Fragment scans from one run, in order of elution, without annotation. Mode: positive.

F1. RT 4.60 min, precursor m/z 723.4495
strong (>30%): 723.4493
weak (<5%): 151.0409 137.0601 151.0833 392.2215

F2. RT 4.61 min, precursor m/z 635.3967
strong (>30%): 635.3980 433.2336
medium (5-30%): 313.2768 602.3094 415.2271 290.0386 228.0872 518.2917 434.2322
weak (<5%): 308.0559 151.0364 569.2435 324.9938 120.9658

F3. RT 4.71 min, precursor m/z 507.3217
strong (>30%): 383.2472 384.2531
medium (5-30%): 385.2576 507.3210 328.1910
weak (<5%): 382.2405 329.1954 219.1781 386.2574 137.0620 327.1869

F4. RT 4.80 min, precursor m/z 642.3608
strong (>30%): 339.2899 340.2914
medium (5-30%): 188.0932 558.3186 540.3074 559.3283 140.0722 206.1038 152.0685 588.3334 294.0718 341.2990
weak (<5%): 122.0611 541.3307 149.1320 331.1475 323.1287

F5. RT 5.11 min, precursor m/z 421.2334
strong (>30%): 421.2320 321.1450 419.1838 146.9817
medium (5-30%): 221.0567 203.0475 337.2085 322.1471 285.1124
weak (<5%): 355.2570 319.1967 411.2190 85.0293 313.2048 331.2143 175.1471 141.0873 355.2183 333.1719 183.1161 185.0111 159.1170

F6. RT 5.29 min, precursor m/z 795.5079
strong (>30%): 795.5069
medium (5-30%): 451.2739
weak (<5%): 415.2529 433.2625 792.5502 416.2563 452.2762 434.2662 359.2944 397.2416 793.5570 385.3476 791.5498 755.5253 435.2706 360.3024 756.5294 227.2024 773.5364 163.1502 398.2460

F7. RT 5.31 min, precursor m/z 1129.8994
strong (>30%): 359.2952
medium (5-30%): 360.2986 341.2849 323.2743
weak (<5%): 342.2886 195.1396 177.1644 361.3011 149.1337 249.1861 209.1548 245.2271 223.1706 169.1229 263.2010 163.1493 237.1850 191.1803 135.1180

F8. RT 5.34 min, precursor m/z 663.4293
strong (>30%): 663.4284
medium (5-30%): 229.1559
weak (<5%): 230.1571 622.0319

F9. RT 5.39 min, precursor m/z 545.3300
strong (>30%): 545.3301
medium (5-30%): 142.9396 253.1353 487.3258 363.1625
weak (<5%): 95.0809 180.1005 543.3015 161.1349 433.2643 415.2451

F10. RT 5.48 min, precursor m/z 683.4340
strong (>30%): 683.4373

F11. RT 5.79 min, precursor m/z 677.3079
strong (>30%): 351.1578 677.3054 349.1416 159.0429
medium (5-30%): 352.1586 350.1458 213.0897 351.2508 214.0928 675.4150 367.1551
weak (<5%): 352.2497 151.0724 327.1617 495.2721 572.3312

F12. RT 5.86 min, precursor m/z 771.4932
strong (>30%): 646.4100 647.4135
medium (5-30%): 272.1294 628.3997 648.4142
weak (<5%): 355.2661 274.1435 168.1011 629.4006 273.1328 356.2680 630.4020 150.0899 712.5785
